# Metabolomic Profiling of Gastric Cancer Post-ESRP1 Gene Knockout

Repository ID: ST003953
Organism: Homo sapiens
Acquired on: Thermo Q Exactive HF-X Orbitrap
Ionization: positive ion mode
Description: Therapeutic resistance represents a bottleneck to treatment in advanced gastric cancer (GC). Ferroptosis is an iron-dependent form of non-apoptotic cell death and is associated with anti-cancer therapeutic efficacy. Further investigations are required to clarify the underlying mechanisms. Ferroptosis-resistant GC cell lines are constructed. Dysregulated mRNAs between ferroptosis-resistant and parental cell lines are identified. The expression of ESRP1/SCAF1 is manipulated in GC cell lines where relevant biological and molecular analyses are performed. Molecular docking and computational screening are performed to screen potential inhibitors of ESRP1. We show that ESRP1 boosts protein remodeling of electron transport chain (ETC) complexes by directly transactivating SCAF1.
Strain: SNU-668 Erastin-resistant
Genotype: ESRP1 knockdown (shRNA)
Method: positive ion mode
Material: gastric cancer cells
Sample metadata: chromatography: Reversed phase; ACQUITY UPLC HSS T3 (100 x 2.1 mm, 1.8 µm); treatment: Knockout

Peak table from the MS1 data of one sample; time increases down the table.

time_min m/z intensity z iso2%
6.20 150.1123 2.6e6 - -
6.20 225.1456 1.9e6 - -
6.20 281.2946 1.7e6 - -
6.20 387.2707 1.3e6 - -
6.20 86.0879 9.4e5 - -
6.21 281.1644 4.1e6 - -
6.21 294.2421 3.1e6 - -
6.21 425.3437 2.5e6 - -
6.21 702.5049 1.2e6 - -
6.21 113.9639 9.2e5 - -
6.21 202.0159 9.1e5 - -
6.22 186.1851 6.0e6 - -
6.22 341.2683 2.5e6 - -
6.22 89.0714 1.4e6 - -
6.22 422.3231 1.3e6 - -
6.22 752.5143 1.1e6 - -
6.22 349.1826 1.0e6 - -
6.22 284.3308 1.0e6 - -
6.22 316.2240 1.0e6 - -
6.22 303.0578 8.5e5 - -
6.22 342.3721 3.8e6 - -
6.22 475.3234 3.7e6 - -
6.22 357.2237 1.9e6 - -
6.22 415.2647 1.2e6 - -
6.22 438.2969 1.0e6 - -
6.22 351.2134 8.3e5 - -
6.23 323.2112 4.1e6 1 -
6.23 664.4621 3.0e6 - -
6.23 424.2506 2.2e6 - -
6.23 249.1846 2.0e6 - -
6.23 708.4879 1.6e6 - -
6.23 79.0421 1.2e6 - -
6.23 292.2246 7.8e5 - -
6.23 156.0105 7.6e5 - -
6.24 620.4358 3.2e6 1 -
6.24 444.3679 3.1e6 - -
6.24 360.3618 1.8e6 - -
6.24 408.2922 1.6e6 - -
6.24 669.4162 1.1e6 - -
6.24 773.5866 1.0e6 - -
6.25 286.3098 8.8e6 1 -
6.25 414.3570 6.8e6 1 -
6.25 378.2478 3.7e6 - -
6.25 500.2759 2.8e6 1 -
6.25 576.4099 2.6e6 - -
6.25 321.2588 1.7e6 - -
6.25 625.3908 1.1e6 - -
6.25 144.1746 1.0e6 - -
6.25 89.0601 8.5e5 - -
6.25 212.2006 5.7e6 - -
6.25 399.1772 5.4e6 - -
6.25 746.5677 3.5e6 1 -
6.25 268.2995 2.3e6 - -
6.25 259.1526 2.0e6 - -
6.25 720.5520 1.7e6 - -
6.25 312.3255 1.5e6 - -
6.25 804.5522 1.3e6 - -
6.25 768.5888 1.2e6 - -
6.25 470.3831 1.1e6 - -
6.25 716.5576 9.0e5 - -
6.25 331.2082 8.6e5 - -
6.26 209.0806 9.3e6 - -
6.26 317.1142 5.4e6 - -
6.26 191.0701 3.9e6 - -
6.26 205.0857 3.7e6 - -
6.26 121.0285 2.4e6 - -
6.26 167.0337 2.3e6 - -
6.26 493.3122 2.1e6 - -
6.26 190.0497 1.9e6 - -
6.26 273.1667 1.8e6 - -
6.26 537.3386 1.8e6 - -
6.26 488.3600 1.6e6 - -
6.26 123.1169 1.0e6 - -
6.26 113.0599 1.0e6 - -
6.26 235.1691 8.5e5 - -
6.26 315.1950 7.8e5 - -
6.27 446.4196 2.8e6 - -
6.27 532.3832 2.0e6 - -
6.27 440.3725 8.6e5 - -
6.28 402.3933 1.0e7 1 -
6.28 261.2208 4.7e6 1 -
6.28 335.2183 3.2e6 - -
6.28 334.2137 2.7e6 - -
6.28 255.2428 2.3e6 - -
6.28 766.5315 1.7e6 - -
6.28 330.2632 1.1e6 - -
6.28 105.0426 1.0e6 - -
6.28 113.1075 1.0e6 - -
6.28 137.0961 8.4e5 - -
6.29 526.2918 7.0e6 1 -
6.29 282.2717 5.2e6 - -
6.29 102.1320 2.1e6 - -
6.29 224.2005 1.4e6 - -
6.29 810.5975 1.3e6 - -
6.29 322.2727 1.3e6 - -
6.29 313.2367 1.2e6 - -
6.29 417.2449 9.2e5 - -
6.29 103.0545 8.4e5 - -
6.29 678.4778 3.0e6 - -
6.29 311.2576 2.9e6 - -
